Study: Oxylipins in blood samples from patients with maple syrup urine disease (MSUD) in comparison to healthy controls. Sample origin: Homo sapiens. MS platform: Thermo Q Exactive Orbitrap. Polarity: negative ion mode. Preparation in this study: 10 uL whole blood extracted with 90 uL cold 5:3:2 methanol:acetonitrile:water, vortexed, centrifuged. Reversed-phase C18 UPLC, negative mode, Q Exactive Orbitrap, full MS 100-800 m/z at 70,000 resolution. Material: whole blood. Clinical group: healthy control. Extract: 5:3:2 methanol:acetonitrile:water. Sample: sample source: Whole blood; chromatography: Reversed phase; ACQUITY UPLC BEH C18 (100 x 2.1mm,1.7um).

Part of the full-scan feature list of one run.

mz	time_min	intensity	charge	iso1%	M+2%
429.011	0.89	1.3e5	-	-	-
231.088	0.89	1.2e5	-	-	-
400.887	0.89	1.1e5	-	-	-
180.041	0.89	1.1e5	-	-	-
356.993	0.90	5.3e5	-	-	-
376.945	0.90	4.3e5	-	-	-
315.042	0.90	3.8e5	-	-	-
384.996	0.90	3.3e5	-	-	-
504.166	0.90	3.0e5	-	-	-
165.836	0.90	2.7e5	-	-	-
132.945	0.90	2.7e5	-	-	-
229.012	0.90	2.5e5	-	-	-
379.972	0.90	1.9e5	-	-	-
606.075	0.90	1.8e5	-	-	-
636.086	0.90	1.7e5	-	-	-
162.841	0.90	1.6e5	-	-	-
360.867	0.90	1.5e5	-	-	-
453.906	0.90	1.0e5	-	-	-
225.061	0.90	1.0e5	-	-	-
156.915	0.90	9.7e4	-	-	-
163.050	0.90	8.7e4	-	-	-
176.935	0.90	4.2e5	-	-	-
401.954	0.90	4.1e5	-	-	-
558.065	0.90	3.5e5	-	-	-
163.839	0.90	3.1e5	-	-	-
219.088	0.90	2.6e5	-	-	-
692.043	0.90	2.4e5	-	-	-
442.017	0.90	2.0e5	-	-	-
173.046	0.90	1.9e5	-	-	-
411.031	0.90	1.6e5	-	-	-
402.995	0.90	1.5e5	-	-	-
742.069	0.90	1.4e5	-	-	-
214.048	0.90	1.4e5	-	-	-
437.930	0.90	1.3e5	-	-	-
683.992	0.90	1.2e5	-	-	-
196.894	0.90	1.0e5	-	-	-
658.069	0.90	1.0e5	-	-	-
156.056	0.90	1.0e5	-	-	-
467.000	0.90	1.0e5	-	-	-
232.893	0.90	8.5e4	-	-	-
349.005	0.91	4.8e5	-	-	-
371.001	0.91	3.4e5	-	-	-
199.804	0.91	3.0e5	-	-	-
143.070	0.91	2.5e5	-	-	-
195.113	0.91	2.5e5	-	-	-
445.007	0.91	2.0e5	-	-	-
463.955	0.91	2.0e5	-	-	-
411.044	0.91	1.9e5	-	-	-
135.894	0.91	1.8e5	-	-	-
384.912	0.91	1.7e5	-	-	-
588.075	0.91	1.2e5	-	-	-
244.085	0.91	1.1e5	-	-	-
133.059	0.91	9.4e4	-	-	-
144.869	0.91	9.3e4	-	-	-
146.866	0.91	9.0e4	-	-	-
195.810	0.91	5.1e5	-	-	-
194.946	0.91	2.0e5	-	-	-
216.928	0.91	1.5e5	-	-	-
162.019	0.91	1.5e5	-	-	-
362.930	0.91	1.4e5	-	-	-
594.877	0.91	1.2e5	-	-	-
154.927	0.92	4.3e5	-	-	-
406.166	0.92	3.3e5	-	-	-
167.056	0.92	1.5e5	-	-	-
209.067	0.92	1.2e5	-	-	-
490.187	0.92	1.0e5	-	-	-
126.018	0.92	1.0e5	-	-	-
391.008	0.92	9.5e4	-	-	-
346.126	0.92	9.2e4	-	-	-
217.065	0.92	4.8e5	-	-	-
369.983	0.92	2.6e5	-	-	-
245.130	0.92	2.5e5	-	-	-
355.996	0.92	1.7e5	-	-	-
194.936	0.92	1.3e5	-	-	-
400.875	0.92	1.2e5	-	-	-
348.998	0.93	2.7e5	-	-	-
154.918	0.93	2.5e5	-	-	-
275.018	0.93	1.7e5	-	-	-
181.072	0.93	1.3e5	-	-	-
303.003	0.93	1.1e5	-	-	-
133.051	0.94	5.1e5	-	-	-
149.046	0.94	5.1e5	-	-	-
160.051	0.94	4.6e5	-	-	-
108.019	0.94	4.5e5	-	-	-
147.067	0.94	4.5e5	-	-	-
119.024	0.94	4.5e5	-	-	-
157.051	0.94	4.3e5	-	-	-
178.061	0.94	4.1e5	-	-	-
171.067	0.94	4.0e5	-	-	-
155.045	0.94	4.0e5	-	-	-
193.072	0.94	3.7e5	-	-	-
114.018	0.94	3.5e5	-	-	-
126.030	0.94	3.5e5	-	-	-
116.024	0.94	3.4e5	-	-	-
123.019	0.94	3.2e5	-	-	-
150.030	0.94	3.2e5	-	-	-
202.073	0.94	3.1e5	-	-	-
141.029	0.94	3.0e5	-	-	-
161.046	0.94	3.0e5	-	-	-
205.072	0.94	3.0e5	-	-	-
129.029	0.94	2.7e5	-	-	-
174.066	0.94	2.6e5	-	-	-
165.077	0.94	2.4e5	-	-	-
216.089	0.94	2.4e5	-	-	-
186.078	0.94	2.4e5	-	-	-
105.044	0.94	2.3e5	-	-	-
149.035	0.94	2.0e5	-	-	-
137.045	0.94	2.0e5	-	-	-
134.071	0.94	2.0e5	-	-	-
176.046	0.94	1.9e5	-	-	-
182.056	0.94	1.9e5	-	-	-
190.073	0.94	1.9e5	-	-	-
196.072	0.94	1.8e5	-	-	-
194.056	0.94	1.7e5	-	-	-
172.062	0.94	1.7e5	-	-	-
153.029	0.94	1.7e5	-	-	-
198.078	0.94	1.5e5	-	-	-
161.082	0.94	1.5e5	-	-	-
204.089	0.94	1.5e5	-	-	-
218.068	0.94	1.4e5	-	-	-
190.061	0.94	1.4e5	-	-	-
158.071	0.94	1.4e5	-	-	-
217.072	0.94	1.3e5	-	-	-
235.084	0.94	1.3e5	-	-	-
172.051	0.94	1.3e5	-	-	-
199.062	0.94	1.3e5	-	-	-
188.056	0.94	1.2e5	-	-	-
220.084	0.94	1.2e5	-	-	-
246.100	0.94	1.1e5	-	-	-
119.060	0.94	1.1e5	-	-	-
281.107	0.94	1.1e5	-	-	-
104.024	0.94	1.1e5	-	-	-
223.083	0.94	1.0e5	-	-	-
200.093	0.94	9.9e4	-	-	-
214.083	0.94	8.5e4	-	-	-
249.099	0.94	7.6e4	-	-	-
131.035	0.94	5.2e5	-	-	-
151.050	0.94	4.9e5	-	-	-
177.077	0.94	4.3e5	-	-	-
133.040	0.94	3.9e5	-	-	-
180.077	0.94	3.7e5	-	-	-
191.057	0.94	3.5e5	-	-	-
201.077	0.94	3.4e5	-	-	-
144.056	0.94	2.9e5	-	-	-
192.077	0.94	2.7e5	-	-	-
146.071	0.94	2.6e5	-	-	-
110.023	0.94	2.2e5	-	-	-
233.104	0.94	2.1e5	-	-	-
207.088	0.94	1.9e5	-	-	-
147.055	0.94	1.9e5	-	-	-
168.040	0.94	1.7e5	-	-	-
187.072	0.94	1.6e5	-	-	-
228.089	0.94	1.6e5	-	-	-
245.104	0.94	1.4e5	-	-	-
230.104	0.94	1.4e5	-	-	-
195.088	0.94	1.4e5	-	-	-
174.077	0.94	1.3e5	-	-	-
232.084	0.94	1.3e5	-	-	-
135.019	0.94	1.3e5	-	-	-
162.030	0.94	1.2e5	-	-	-
557.043	0.94	1.1e5	-	-	-
162.078	0.94	1.1e5	-	-	-
242.104	0.94	1.1e5	-	-	-
204.077	0.94	1.1e5	-	-	-
291.135	0.94	1.1e5	-	-	-
240.099	0.94	1.1e5	-	-	-
263.115	0.94	1.0e5	-	-	-
115.029	0.94	1.0e5	-	-	-
259.120	0.94	9.6e4	-	-	-
427.027	0.95	5.0e5	1	27	-
308.978	0.95	3.7e5	-	-	-
264.967	0.95	2.9e5	-	-	-
329.031	0.95	2.5e5	-	-	-
318.512	0.95	2.0e5	-	-	-
216.919	0.95	2.0e5	-	-	-
148.963	0.95	1.9e5	-	-	-
154.897	0.95	1.6e5	-	-	-
264.971	0.95	1.2e5	-	-	-
353.840	0.95	1.1e5	-	-	-
213.077	0.95	1.0e5	-	-	-
304.906	0.95	9.7e4	-	-	-
232.120	0.95	9.2e4	-	-	-
631.937	0.95	1.8e5	-	-	-
613.000	0.95	1.7e5	-	-	-
152.001	0.95	1.3e5	-	-	-
194.927	0.95	1.1e5	-	-	-
212.060	0.95	9.2e4	-	-	-
463.978	0.96	9.6e4	-	-	-
244.121	0.96	9.5e4	-	-	-
369.022	0.96	3.1e5	-	-	-
365.004	0.96	8.2e4	-	-	-
264.937	0.97	2.8e5	-	-	-
579.027	0.97	2.2e5	-	-	-
506.992	0.97	1.3e5	-	-	-
324.890	0.97	1.1e5	-	-	-
140.011	0.97	9.8e4	-	-	-
122.984	0.97	9.6e4	-	-	-
610.958	0.97	8.6e4	-	-	-
183.077	0.97	5.0e5	-	-	-
175.072	0.97	2.2e5	-	-	-
